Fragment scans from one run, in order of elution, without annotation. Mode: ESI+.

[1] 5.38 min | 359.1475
1. 91.0537[70]
2. 105.0330[5]
3. 140.1435[1]
4. 257.1666[2]
5. 271.1524[1]
6. 275.1784[3]
7. 276.1780[2]
8. 302.1852[100]
9. 303.1884[57]
10. 343.2255[1]

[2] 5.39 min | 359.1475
1. 91.1061[26]
2. 97.0606[14]
3. 127.0621[35]
4. 145.0541[18]
5. 249.0957[38]
6. 251.0907[100]
7. 267.1019[48]
8. 302.2252[76]
9. 303.2329[95]
10. 341.1513[49]

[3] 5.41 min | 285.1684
1. 123.0800[17]
2. 137.0594[28]
3. 151.0750[37]
4. 151.1478[24]
5. 165.0906[26]
6. 183.0648[23]
7. 197.0804[35]
8. 221.1530[19]
9. 239.1636[100]
10. 267.1581[50]

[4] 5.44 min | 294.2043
1. 123.1206[16]
2. 149.1415[14]
3. 179.1228[10]
4. 221.1625[18]
5. 235.2347[12]
6. 237.2890[11]
7. 249.2307[10]
8. 259.2123[13]
9. 277.1893[100]
10. 278.1935[20]

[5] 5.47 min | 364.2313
1. 290.3264[8]
2. 292.2934[7]
3. 301.2177[7]
4. 307.3123[10]
5. 308.2061[11]
6. 318.3125[6]
7. 319.3163[11]
8. 329.1926[6]
9. 346.3060[100]
10. 347.2357[23]

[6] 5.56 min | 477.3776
1. 102.1169[100]
2. 209.1324[4]
3. 255.2054[4]
4. 271.1082[3]
5. 329.2238[4]
6. 376.2549[18]
7. 377.2825[6]
8. 403.2834[5]
9. 459.2739[12]
10. 460.3163[9]

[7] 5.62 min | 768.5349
1. 374.3096[4]
2. 376.1650[34]
3. 377.3028[6]
4. 392.4565[54]
5. 393.3873[100]
6. 467.4633[5]
7. 696.3813[8]
8. 742.1144[4]
9. 750.6575[16]
10. 751.5565[22]

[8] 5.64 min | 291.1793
1. 109.1005[2]
2. 123.0801[2]
3. 139.0722[7]
4. 149.0593[7]
5. 163.1119[2]
6. 221.1504[100]
7. 231.1358[2]
8. 245.1519[2]
9. 273.1481[3]
10. 273.1837[4]

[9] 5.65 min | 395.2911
1. 109.1002[3]
2. 123.1167[3]
3. 140.1428[4]
4. 235.1292[4]
5. 279.1579[4]
6. 310.2008[5]
7. 311.2039[11]
8. 337.1964[4]
9. 377.2521[7]
10. 378.2642[100]

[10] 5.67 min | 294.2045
1. 210.1327[10]
2. 220.2787[3]
3. 221.1368[69]
4. 234.2894[5]
5. 236.2211[4]
6. 238.2158[5]
7. 258.2239[8]
8. 276.2552[39]
9. 277.1884[100]
10. 294.2010[71]

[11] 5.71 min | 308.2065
1. 193.1280[8]
2. 195.2112[8]
3. 221.1105[65]
4. 249.1840[8]
5. 251.1996[17]
6. 253.1084[100]
7. 263.2295[16]
8. 273.2793[12]
9. 277.1790[56]
10. 291.2213[77]

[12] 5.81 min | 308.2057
1. 207.1420[100]
2. 224.1459[48]
3. 225.1980[10]
4. 248.2216[4]
5. 253.2085[7]
6. 273.2487[6]
7. 276.3092[5]
8. 290.1723[48]
9. 291.1917[36]
10. 308.2076[56]

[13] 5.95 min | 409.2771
1. 277.1691[11]
2. 292.2059[13]
3. 293.2919[21]
4. 309.1810[16]
5. 336.2425[11]
6. 349.2014[19]
7. 351.2527[15]
8. 364.3073[16]
9. 391.2868[58]
10. 392.2677[100]

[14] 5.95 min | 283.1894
1. 109.1007[14]
2. 119.0487[100]
3. 165.1633[11]
4. 219.1737[11]
5. 223.1686[23]
6. 237.1841[11]
7. 247.1686[23]
8. 265.1228[18]
9. 265.1785[26]
10. 283.1857[52]

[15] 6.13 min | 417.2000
1. 329.2335[39]
2. 357.2944[24]
3. 359.4080[23]
4. 370.3171[31]
5. 371.2042[33]
6. 372.1704[30]
7. 385.2859[25]
8. 387.2090[31]
9. 399.2700[100]
10. 400.2721[52]

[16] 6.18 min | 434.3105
1. 123.1605[7]
2. 350.2792[6]
3. 371.2303[9]
4. 376.2882[100]
5. 377.2069[7]
6. 388.4121[10]
7. 389.2135[35]
8. 399.3954[17]
9. 416.3024[31]
10. 417.2402[22]

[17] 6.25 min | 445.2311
1. 195.0930[27]
2. 239.2012[22]
3. 253.2452[25]
4. 255.1096[64]
5. 313.2204[72]
6. 329.1916[58]
7. 371.3058[82]
8. 385.3145[100]
9. 427.5171[41]
10. 429.1947[23]

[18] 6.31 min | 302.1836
1. 97.1204[1]
2. 218.1189[4]
3. 227.1708[1]
4. 228.1058[3]
5. 246.1428[1]
6. 267.1718[1]
7. 275.1697[64]
8. 284.2198[3]
9. 285.1449[5]
10. 302.1811[100]

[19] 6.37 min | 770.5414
1. 392.8467[21]
2. 394.3595[36]
3. 395.3932[100]
4. 398.1941[18]
5. 629.7603[16]
6. 735.6246[22]
7. 740.7603[24]
8. 741.6292[15]
9. 752.6932[47]
10. 753.5745[98]

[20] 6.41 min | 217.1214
1. 135.1260[9]
2. 149.1003[25]
3. 155.1588[13]
4. 159.1370[16]
5. 161.1491[14]
6. 171.1333[7]
7. 173.0879[17]
8. 175.2019[26]
9. 189.1164[100]
10. 199.1618[50]

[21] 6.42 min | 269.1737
1. 109.1007[18]
2. 123.0799[25]
3. 123.1162[18]
4. 137.0958[15]
5. 195.1372[100]
6. 209.1532[13]
7. 223.1685[24]
8. 233.1520[29]
9. 251.1635[26]
10. 251.1995[27]

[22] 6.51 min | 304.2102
1. 113.0680[18]
2. 169.1520[25]
3. 211.0763[86]
4. 237.1599[19]
5. 251.2134[25]
6. 269.1152[31]
7. 277.2201[25]
8. 286.2058[100]
9. 287.1530[99]
10. 304.2057[94]

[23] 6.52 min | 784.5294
1. 104.0319[5]
2. 184.0719[6]
3. 188.8811[6]
4. 199.1333[15]
5. 199.1692[8]
6. 200.7715[5]
7. 207.9977[12]
8. 302.1756[5]
9. 409.3047[100]
10. 656.1708[5]

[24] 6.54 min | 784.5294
1. 393.2786[8]
2. 398.3914[9]
3. 408.3028[16]
4. 409.3080[100]
5. 599.5701[8]
6. 749.7283[12]
7. 754.4349[8]
8. 755.1179[16]
9. 766.7393[17]
10. 767.6339[23]

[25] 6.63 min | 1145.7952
1. 675.7074[38]
2. 806.8516[44]
3. 938.2639[55]
4. 971.7411[52]
5. 1002.5267[53]
6. 1015.7765[39]
7. 1060.6687[72]
8. 1109.7776[70]
9. 1115.7755[69]
10. 1128.3660[100]

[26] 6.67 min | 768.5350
1. 374.3903[9]
2. 375.3463[19]
3. 376.3218[35]
4. 392.3081[76]
5. 393.3810[100]
6. 465.3230[10]
7. 493.4399[10]
8. 739.1398[9]
9. 750.8257[19]
10. 751.5846[38]

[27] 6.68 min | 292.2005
1. 169.0155[11]
2. 180.1193[8]
3. 209.1444[100]
4. 210.1961[38]
5. 221.1901[10]
6. 235.2340[9]
7. 236.1795[21]
8. 273.2453[12]
9. 274.2624[84]
10. 275.2444[51]

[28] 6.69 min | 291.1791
1. 169.0628[14]
2. 179.0461[22]
3. 209.2080[13]
4. 221.0916[18]
5. 231.1836[11]
6. 233.1615[13]
7. 235.0483[100]
8. 245.2087[11]
9. 255.1647[11]
10. 273.1242[95]

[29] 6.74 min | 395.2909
1. 149.0592[5]
2. 263.1606[6]
3. 277.1774[10]
4. 279.1553[8]
5. 309.1990[6]
6. 310.2015[9]
7. 311.2037[17]
8. 335.2182[9]
9. 377.2521[14]
10. 378.2642[100]

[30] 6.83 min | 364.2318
1. 99.0913[2]
2. 140.1072[1]
3. 140.1430[5]
4. 209.1513[3]
5. 280.1641[6]
6. 305.2072[2]
7. 308.1972[4]
8. 318.1772[1]
9. 346.2478[100]
10. 364.2362[13]

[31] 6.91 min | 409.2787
1. 260.1509[28]
2. 261.1547[47]
3. 292.2009[58]
4. 293.2043[61]
5. 309.2011[9]
6. 333.2350[29]
7. 335.2403[14]
8. 349.1991[8]
9. 361.2316[35]
10. 362.2380[100]

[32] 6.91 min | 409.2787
1. 292.2363[43]
2. 293.2234[100]
3. 309.2650[7]
4. 333.3737[30]
5. 335.3262[7]
6. 349.2241[12]
7. 361.2833[14]
8. 362.3597[6]
9. 391.3183[29]
10. 392.2903[82]

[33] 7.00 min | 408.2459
1. 292.2147[100]
2. 292.9458[3]
3. 308.2337[8]
4. 332.2863[27]
5. 334.3871[6]
6. 360.2719[11]
7. 361.2805[6]
8. 390.3315[13]
9. 391.3216[6]
10. 393.3134[4]

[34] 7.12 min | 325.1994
1. 123.0725[8]
2. 137.1217[8]
3. 243.1505[8]
4. 251.2667[8]
5. 267.1811[17]
6. 269.1331[8]
7. 279.2300[22]
8. 289.1731[13]
9. 293.1234[24]
10. 307.2286[100]

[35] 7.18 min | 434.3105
1. 99.0746[6]
2. 371.2323[7]
3. 376.2478[100]
4. 383.2352[5]
5. 388.2569[18]
6. 389.2821[69]
7. 399.2007[4]
8. 415.3363[7]
9. 416.3789[32]
10. 417.2828[29]

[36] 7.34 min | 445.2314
1. 197.1165[18]
2. 239.2161[28]
3. 255.2023[29]
4. 371.3772[37]
5. 385.3786[25]
6. 413.4018[31]
7. 427.2897[100]
8. 428.4512[42]
9. 429.1783[35]
10. 436.7314[16]

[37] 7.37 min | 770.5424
1. 379.3580[45]
2. 393.3049[27]
3. 394.3182[33]
4. 395.3560[100]
5. 570.4485[29]
6. 735.6292[33]
7. 741.4792[42]
8. 752.8170[69]
9. 753.5969[69]
10. 762.2399[26]

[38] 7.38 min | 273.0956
1. 151.0674[3]
2. 203.0869[11]
3. 213.0816[100]
4. 215.1497[5]
5. 217.1138[5]
6. 227.2030[3]
7. 231.1988[6]
8. 245.2033[7]
9. 255.1816[21]
10. 256.2044[2]

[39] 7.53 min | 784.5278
1. 184.0720[7]
2. 199.1321[100]
3. 199.1687[6]
4. 207.9974[16]
5. 222.7600[5]
6. 239.0914[6]
7. 279.0791[5]
8. 551.7599[6]
9. 604.6494[5]
10. 784.5361[25]

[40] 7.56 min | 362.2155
1. 99.0894[23]
2. 111.0114[11]
3. 113.0204[28]
4. 157.1459[12]
5. 289.1977[11]
6. 292.2573[18]
7. 302.2968[12]
8. 306.1878[22]
9. 344.2689[64]
10. 345.1908[100]

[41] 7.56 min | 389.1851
1. 105.0693[100]
2. 106.0727[53]
3. 107.0759[15]
4. 303.8188[3]
5. 319.2238[3]
6. 333.1367[4]
7. 342.2796[8]
8. 371.3011[3]

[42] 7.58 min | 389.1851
1. 105.0763[100]
2. 106.0823[68]
3. 107.0648[15]
4. 127.0179[17]
5. 128.0400[9]
6. 265.1053[19]
7. 282.0923[26]
8. 283.1147[43]
9. 333.1976[14]
10. 371.2831[20]

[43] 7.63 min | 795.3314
1. 409.1557[55]
2. 409.8217[1]
3. 648.6512[1]
4. 691.5684[1]
5. 735.5542[100]
6. 736.2641[2]
7. 765.4601[2]
8. 777.9401[9]
9. 778.5928[66]

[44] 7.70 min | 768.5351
1. 376.3417[42]
2. 377.3262[24]
3. 392.1422[20]
4. 393.2810[51]
5. 394.3671[70]
6. 468.5480[15]
7. 586.5555[18]
8. 734.5687[18]
9. 751.6432[25]
10. 752.5421[100]

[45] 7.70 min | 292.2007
1. 169.2150[12]
2. 179.1482[11]
3. 209.1000[100]
4. 210.1052[42]
5. 219.1624[12]
6. 235.1815[14]
7. 236.2052[23]
8. 264.3126[10]
9. 274.2494[68]
10. 275.1906[64]

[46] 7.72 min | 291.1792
1. 149.0721[14]
2. 169.0626[15]
3. 179.1053[26]
4. 221.1085[16]
5. 231.2392[10]
6. 235.0805[100]
7. 245.0874[8]
8. 249.1748[8]
9. 255.1383[8]
10. 273.1576[67]

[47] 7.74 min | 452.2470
1. 111.0761[19]
2. 113.0155[55]
3. 123.1151[22]
4. 381.3382[14]
5. 394.2844[23]
6. 407.3596[15]
7. 418.3244[16]
8. 434.2649[100]
9. 435.3299[68]
10. 443.4010[31]

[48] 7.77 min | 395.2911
1. 109.1002[3]
2. 149.0589[4]
3. 239.1631[3]
4. 279.1537[5]
5. 309.1992[4]
6. 310.2001[6]
7. 311.2042[10]
8. 377.2547[5]
9. 377.2956[4]
10. 378.2643[100]

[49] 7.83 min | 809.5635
1. 398.3898[35]
2. 433.3336[37]
3. 434.2892[82]
4. 774.5922[35]
5. 779.4089[57]
6. 780.2056[100]
7. 791.5679[75]
8. 792.6080[76]
9. 793.5954[51]
10. 800.5768[57]

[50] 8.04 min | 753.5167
1. 376.2733[60]
2. 377.2690[100]
3. 378.2477[59]
4. 624.4440[1]
5. 692.5569[1]
6. 693.4829[6]
7. 735.5682[3]
8. 736.5601[49]

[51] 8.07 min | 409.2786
1. 123.0801[62]
2. 140.1063[100]
3. 149.0593[65]
4. 183.0629[48]
5. 205.0827[89]
6. 210.1849[67]
7. 255.1192[69]
8. 261.1458[49]
9. 289.1033[63]
10. 321.2016[51]

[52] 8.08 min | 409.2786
1. 123.1392[10]
2. 255.1956[12]
3. 277.1570[15]
4. 335.1861[14]
5. 349.2244[29]
6. 351.2534[17]
7. 373.3689[10]
8. 391.2861[100]
9. 392.2447[34]
10. 394.3152[14]

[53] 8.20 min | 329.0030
1. 175.0180[10]
2. 176.9861[5]
3. 199.0345[6]
4. 206.1663[3]
5. 251.0173[49]
6. 253.0149[100]
7. 255.2388[3]
8. 294.2232[3]
9. 310.2633[5]
10. 311.2484[9]

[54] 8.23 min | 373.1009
1. 271.2503[12]
2. 310.2375[22]
3. 313.1549[34]
4. 317.1722[49]
5. 328.3647[13]
6. 331.2159[15]
7. 337.3592[16]
8. 341.2776[13]
9. 355.3015[100]
10. 356.2533[38]

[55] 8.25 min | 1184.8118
1. 271.1193[21]
2. 477.2328[19]
3. 613.5009[27]
4. 730.6976[15]
5. 856.6064[34]
6. 891.6327[16]
7. 1108.7520[22]
8. 1149.9526[17]
9. 1166.6075[15]
10. 1167.8019[100]

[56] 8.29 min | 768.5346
1. 376.2982[51]
2. 378.2798[4]
3. 392.4750[13]
4. 393.3417[97]
5. 477.3279[3]
6. 585.3300[5]
7. 613.4706[4]
8. 696.6614[3]
9. 750.7135[14]
10. 751.5517[100]

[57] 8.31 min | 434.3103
1. 165.0663[4]
2. 169.1287[3]
3. 334.9889[5]
4. 374.3224[4]
5. 376.2603[100]
6. 388.3931[4]
7. 399.3251[3]
8. 415.2682[6]
9. 416.3853[14]
10. 417.3293[8]

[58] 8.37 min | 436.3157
1. 121.0755[6]
2. 131.0869[8]
3. 202.1071[11]
4. 241.9103[7]
5. 349.1454[6]
6. 360.9261[7]
7. 376.2616[11]
8. 377.2619[100]
9. 378.2636[13]
10. 436.3092[26]

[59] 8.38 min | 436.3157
1. 349.3705[14]
2. 376.2888[35]
3. 377.3111[100]
4. 378.2703[29]
5. 390.3608[14]
6. 391.3614[44]
7. 401.1584[12]
8. 418.2955[70]
9. 419.2548[28]
10. 436.3098[49]

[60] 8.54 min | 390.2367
1. 223.1614[4]
2. 288.2605[1]
3. 306.2079[100]
4. 307.1475[18]
5. 334.2151[1]
6. 362.2653[6]
7. 372.2653[5]

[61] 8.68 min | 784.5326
1. 392.1793[34]
2. 393.3434[48]
3. 483.2401[12]
4. 577.7567[14]
5. 647.6195[12]
6. 749.5568[12]
7. 754.3841[38]
8. 755.1411[100]
9. 766.5017[19]
10. 767.4919[24]

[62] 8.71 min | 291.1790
1. 149.0750[18]
2. 151.1580[8]
3. 169.1306[25]
4. 179.0409[33]
5. 207.1520[9]
6. 221.1863[19]
7. 235.1613[100]
8. 245.1834[12]
9. 255.2154[10]
10. 273.2297[85]

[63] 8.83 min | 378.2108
1. 99.0746[17]
2. 115.1414[25]
3. 123.1425[18]
4. 141.1353[18]
5. 248.2227[19]
6. 266.1471[43]
7. 294.1161[17]
8. 333.3145[25]
9. 360.1640[100]
10. 361.2867[18]

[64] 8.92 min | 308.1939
1. 207.0607[100]
2. 224.1495[39]
3. 225.0804[9]
4. 230.2667[2]
5. 244.2621[2]
6. 262.2950[3]
7. 272.1215[6]
8. 280.2236[2]
9. 290.1934[36]
10. 291.1671[22]

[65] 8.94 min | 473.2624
1. 283.1446[7]
2. 360.2036[11]
3. 361.2477[13]
4. 408.8272[13]
5. 417.1773[12]
6. 427.3056[22]
7. 428.2866[11]
8. 455.2280[15]
9. 456.2237[10]
10. 464.7731[100]

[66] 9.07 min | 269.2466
1. 109.1389[11]
2. 123.1305[15]
3. 127.1199[14]
4. 135.1209[10]
5. 137.1116[10]
6. 193.1849[12]
7. 195.1230[100]
8. 233.2289[36]
9. 237.1326[40]
10. 251.2094[65]

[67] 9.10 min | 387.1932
1. 101.0593[2]
2. 105.0694[14]
3. 175.0150[14]
4. 227.0463[1]
5. 231.0775[8]
6. 275.0672[10]
7. 331.1295[100]
8. 387.1906[9]

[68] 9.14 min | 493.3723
1. 102.1272[100]
2. 308.1952[1]
3. 392.2536[1]

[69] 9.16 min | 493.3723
1. 102.0930[82]
2. 381.1533[8]
3. 392.3010[100]
4. 433.3493[11]
5. 435.2570[10]
6. 447.2254[6]
7. 448.2962[19]
8. 475.2956[40]
9. 476.3887[23]
10. 484.6654[14]

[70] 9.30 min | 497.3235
1. 409.4767[12]
2. 410.2561[100]
3. 437.4260[21]
4. 439.3295[18]
5. 452.4286[13]
6. 465.3197[13]
7. 467.3420[20]
8. 479.3183[44]
9. 480.2814[18]
10. 488.6782[10]

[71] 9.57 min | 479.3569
1. 161.0361[10]
2. 163.0514[28]
3. 179.0464[24]
4. 193.0618[50]
5. 308.1960[38]
6. 367.0691[8]
7. 369.1819[9]
8. 374.2422[22]
9. 392.2528[51]
10. 423.1316[100]

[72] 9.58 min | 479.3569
1. 367.0306[3]
2. 392.2155[100]
3. 392.8166[3]
4. 419.3117[2]
5. 423.1149[31]
6. 424.1782[3]
7. 447.1741[5]
8. 461.3250[3]
9. 462.2548[1]

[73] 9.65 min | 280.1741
1. 89.0405[15]
2. 145.0737[23]
3. 146.0831[25]
4. 150.9837[13]
5. 207.1336[14]
6. 221.1786[9]
7. 223.2628[12]
8. 245.2309[28]
9. 263.2008[100]
10. 264.1344[30]

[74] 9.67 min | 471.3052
1. 133.1359[4]
2. 277.2554[12]
3. 302.2238[4]
4. 321.2207[4]
5. 331.2251[11]
6. 359.2081[100]
7. 371.2403[56]
8. 424.3456[10]
9. 428.3878[4]
10. 453.3953[4]

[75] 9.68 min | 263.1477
1. 123.0989[9]
2. 141.0566[40]
3. 149.0609[14]
4. 175.1831[6]
5. 179.1792[7]
6. 205.1526[9]
7. 207.1285[14]
8. 217.1204[14]
9. 233.1675[7]
10. 245.1448[100]

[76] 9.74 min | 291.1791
1. 149.0725[11]
2. 151.0796[13]
3. 169.2009[18]
4. 179.1429[22]
5. 221.2197[20]
6. 235.0789[80]
7. 245.2796[7]
8. 249.2203[7]
9. 255.2687[6]
10. 273.2065[100]

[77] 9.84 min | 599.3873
1. 166.1591[6]
2. 184.1943[14]
3. 216.0869[35]
4. 298.2024[100]
5. 302.1914[14]
6. 385.3017[86]
7. 416.2830[35]
8. 467.4736[44]
9. 499.4034[13]
10. 581.4641[7]

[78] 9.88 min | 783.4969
1. 374.3308[14]
2. 391.4193[13]
3. 392.2367[100]
4. 397.2344[5]
5. 725.6655[5]
6. 748.5135[4]
7. 753.5349[5]
8. 765.5966[22]
9. 766.5529[11]
10. 775.0859[8]

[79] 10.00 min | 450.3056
1. 348.2607[1]
2. 377.3650[2]
3. 387.1860[2]
4. 392.2837[100]
5. 394.1602[2]
6. 405.2774[3]
7. 415.1123[2]
8. 431.4395[2]
9. 432.4101[9]
10. 433.3497[5]

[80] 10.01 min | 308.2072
1. 207.0742[100]
2. 207.9168[5]
3. 224.1571[45]
4. 225.1257[14]
5. 252.2542[2]
6. 253.1923[4]
7. 272.1709[6]
8. 277.2152[2]
9. 290.2118[37]
10. 291.1816[32]

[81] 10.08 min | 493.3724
1. 102.1272[100]

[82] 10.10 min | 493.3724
1. 381.3940[4]
2. 392.2826[60]
3. 393.4004[2]
4. 433.2912[4]
5. 435.4535[3]
6. 448.2977[8]
7. 475.4121[15]
8. 476.3408[13]
9. 484.8136[5]
10. 493.3713[100]

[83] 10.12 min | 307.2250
1. 207.1114[29]
2. 224.2065[15]
3. 229.2459[5]
4. 243.2899[7]
5. 247.2124[5]
6. 251.1888[5]
7. 271.2216[21]
8. 279.2768[5]
9. 289.2806[100]
10. 291.3182[5]

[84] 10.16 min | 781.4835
1. 390.1946[100]
2. 392.2692[7]
3. 716.9016[6]
4. 723.1684[7]
5. 736.4965[14]
6. 746.5824[8]
7. 751.6016[8]
8. 763.4479[22]
9. 764.5565[18]
10. 773.2498[9]

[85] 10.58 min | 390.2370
1. 223.1153[4]
2. 306.2264[100]
3. 307.1777[16]
4. 362.2689[6]
5. 372.2816[3]

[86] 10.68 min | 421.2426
1. 140.1431[2]
2. 235.1185[3]
3. 236.1264[3]
4. 253.1289[2]
5. 281.2445[3]
6. 291.1933[31]
7. 320.1841[2]
8. 337.1872[2]
9. 375.2503[12]
10. 376.2584[100]

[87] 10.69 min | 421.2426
1. 235.1114[1]
2. 281.2131[1]
3. 319.1675[100]
4. 320.1685[2]
5. 337.1658[18]
6. 375.2646[6]
7. 376.2696[28]
8. 403.2969[3]
9. 404.2969[1]

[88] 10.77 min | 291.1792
1. 149.1333[8]
2. 151.1121[19]
3. 165.1514[8]
4. 169.0821[19]
5. 179.1420[25]
6. 221.1344[11]
7. 235.0666[100]
8. 249.2113[7]
9. 255.2471[11]
10. 273.1968[82]

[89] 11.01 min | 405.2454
1. 135.0662[4]
2. 155.1176[4]
3. 169.1331[15]
4. 170.1409[58]
5. 219.1237[4]
6. 220.1077[3]
7. 291.1934[40]
8. 303.1805[100]
9. 321.1911[11]
10. 375.2503[65]

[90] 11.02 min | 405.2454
1. 169.1677[4]
2. 170.1593[14]
3. 303.2092[100]
4. 303.8349[4]
5. 331.2969[2]
6. 349.2550[2]
7. 375.2849[86]
8. 387.3295[5]

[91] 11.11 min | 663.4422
1. 524.4216[1]
2. 551.2837[5]
3. 602.2483[1]
4. 603.3890[60]
5. 607.3691[31]
6. 646.3839[100]
7. 655.0007[6]

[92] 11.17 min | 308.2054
1. 115.1406[4]
2. 207.1211[4]
3. 221.1488[46]
4. 252.2616[8]
5. 253.1223[100]
6. 272.3144[7]
7. 276.2855[5]
8. 277.2315[34]
9. 290.2132[27]
10. 291.1645[24]

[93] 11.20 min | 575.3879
1. 514.7572[1]
2. 515.4245[19]
3. 555.5424[2]
4. 558.3640[100]
5. 559.4023[13]
6. 566.8012[1]

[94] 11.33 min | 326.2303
1. 183.2060[8]
2. 205.1009[10]
3. 269.2940[7]
4. 270.2880[11]
5. 281.1969[11]
6. 284.2896[10]
7. 294.2137[7]
8. 298.3693[9]
9. 308.2573[100]
10. 309.2406[45]

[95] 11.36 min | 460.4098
1. 140.0572[11]
2. 227.2376[2]
3. 321.2924[28]
4. 348.2874[100]
5. 353.2364[2]
6. 397.2307[2]
7. 405.1548[3]
8. 415.4286[1]
9. 442.3357[5]
10. 443.3485[6]

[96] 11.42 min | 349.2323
1. 149.1069[8]
2. 233.1451[9]
3. 247.2520[12]
4. 249.1417[80]
5. 279.1235[96]
6. 291.2751[9]
7. 303.2808[10]
8. 313.2837[11]
9. 321.2694[11]
10. 331.2423[100]

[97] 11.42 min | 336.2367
1. 109.1001[35]
2. 119.0847[48]
3. 123.1163[51]
4. 133.0857[56]
5. 213.1719[31]
6. 220.7545[31]
7. 264.1589[100]
8. 276.2375[31]
9. 318.2381[71]
10. 319.2977[44]

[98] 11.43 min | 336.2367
1. 195.2133[16]
2. 196.1848[15]
3. 235.2404[7]
4. 264.2255[12]
5. 276.2115[8]
6. 280.1531[15]
7. 291.1619[58]
8. 308.3451[11]
9. 318.3018[100]
10. 319.3486[17]

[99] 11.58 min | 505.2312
1. 227.2185[18]
2. 383.3484[15]
3. 393.3905[74]
4. 447.3634[16]
5. 459.3840[17]
6. 467.3099[35]
7. 469.3637[15]
8. 487.2778[100]
9. 488.4315[27]
10. 496.6714[16]

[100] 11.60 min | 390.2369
1. 223.0905[5]
2. 306.2011[100]
3. 307.1518[18]
4. 362.2197[7]
5. 372.2775[1]

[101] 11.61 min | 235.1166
1. 83.0780[17]
2. 97.1206[37]
3. 137.1254[18]
4. 151.0760[47]
5. 161.1592[16]
6. 165.0970[99]
7. 179.0930[100]
8. 193.1860[22]
9. 207.2070[27]
10. 217.1789[93]

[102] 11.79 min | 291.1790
1. 149.0584[6]
2. 151.0914[19]
3. 165.0906[5]
4. 169.1186[25]
5. 179.0736[10]
6. 235.0984[36]
7. 245.2737[7]
8. 249.2148[16]
9. 255.2161[15]
10. 273.2301[100]

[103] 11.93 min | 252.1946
1. 97.1001[12]
2. 107.0853[11]
3. 164.0701[100]
4. 196.0952[40]
5. 206.1262[14]
6. 210.1360[20]
7. 234.1207[14]
8. 234.1933[40]
9. 249.0628[12]

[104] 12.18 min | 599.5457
1. 140.0836[4]
2. 348.2981[4]
3. 460.4147[46]
4. 461.4846[1]
5. 486.4908[9]
6. 487.4371[79]
7. 488.4560[3]
8. 581.5081[10]
9. 582.3855[2]
10. 599.5505[100]

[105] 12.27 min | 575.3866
1. 515.3839[23]
2. 558.3884[100]
3. 559.4289[15]
4. 566.9402[2]

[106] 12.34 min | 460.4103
1. 140.1419[12]
2. 209.2131[1]
3. 227.2249[1]
4. 321.2963[27]
5. 322.3754[1]
6. 347.4220[7]
7. 348.3068[100]
8. 349.3268[7]
9. 442.3546[2]
10. 443.3151[6]

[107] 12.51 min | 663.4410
1. 551.3531[4]
2. 603.4390[58]
3. 607.4066[27]
4. 646.3924[100]
5. 647.0095[3]
6. 655.0093[4]

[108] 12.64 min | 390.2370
1. 223.0897[5]
2. 306.2082[100]
3. 307.1289[17]
4. 362.2688[6]
5. 372.2508[2]

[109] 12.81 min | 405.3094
1. 155.0477[1]
2. 169.1473[9]
3. 170.1364[29]
4. 303.1567[100]
5. 303.8263[3]
6. 331.1821[2]
7. 347.2389[1]
8. 349.1128[1]
9. 375.2462[85]
10. 387.2299[7]

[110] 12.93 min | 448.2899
1. 290.1747[3]
2. 308.2782[3]
3. 342.0374[5]
4. 390.1974[100]
5. 403.3295[5]
6. 430.2874[12]
7. 431.2545[10]
8. 439.7638[17]
9. 440.4037[4]
10. 448.2956[12]

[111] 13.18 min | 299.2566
1. 96.8359[74]
2. 101.1505[74]
3. 123.2254[83]
4. 127.6916[86]
5. 197.6070[100]

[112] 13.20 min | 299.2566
1. 199.1794[15]
2. 215.1812[26]
3. 239.2607[18]
4. 243.2640[22]
5. 253.1176[16]
6. 257.2676[10]
7. 264.2718[15]
8. 271.3203[38]
9. 281.2653[100]
10. 282.2490[47]

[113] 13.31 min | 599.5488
1. 140.1064[5]
2. 348.3178[4]
3. 374.3292[2]
4. 460.4449[58]
5. 461.3807[1]
6. 486.5925[13]
7. 487.4701[100]
8. 488.3445[3]
9. 581.4999[1]
10. 582.4575[3]

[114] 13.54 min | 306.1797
1. 91.0535[1]
2. 92.0569[1]
3. 212.2364[1]
4. 213.2400[2]
5. 222.1233[4]
6. 223.1073[3]
7. 306.1804[100]

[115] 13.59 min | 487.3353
1. 121.0645[4]
2. 133.0855[15]
3. 165.0904[11]
4. 177.1113[4]
5. 209.1164[8]
6. 271.1555[2]
7. 277.2157[8]
8. 315.1790[100]
9. 321.2447[3]
10. 427.3039[47]

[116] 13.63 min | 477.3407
1. 102.1271[100]
2. 109.1010[3]
3. 125.0965[2]
4. 135.0787[2]
5. 149.0590[3]
6. 364.2567[9]
7. 365.2575[3]
8. 419.3145[3]
9. 432.3199[4]
10. 459.3356[4]

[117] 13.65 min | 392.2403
1. 207.1120[1]
2. 224.1262[1]
3. 262.1743[2]
4. 289.1790[2]
5. 290.1813[8]
6. 306.1801[9]
7. 307.1836[31]
8. 308.1909[56]
9. 374.2422[23]
10. 392.2445[100]

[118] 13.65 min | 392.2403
1. 262.2459[2]
2. 289.2263[4]
3. 290.2120[15]
4. 306.2555[7]
5. 307.2395[23]
6. 308.2251[61]
7. 309.1746[9]
8. 364.2220[4]
9. 374.2562[100]
10. 375.0870[6]

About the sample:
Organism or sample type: Homo sapiens
Instrument: LTQ Orbitrap Velos
Time: 24 h
Method: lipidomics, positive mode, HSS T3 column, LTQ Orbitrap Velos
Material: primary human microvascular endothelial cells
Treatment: icMERS-CoV infection
Extract: MPLEx chloroform phase (lipids)
Data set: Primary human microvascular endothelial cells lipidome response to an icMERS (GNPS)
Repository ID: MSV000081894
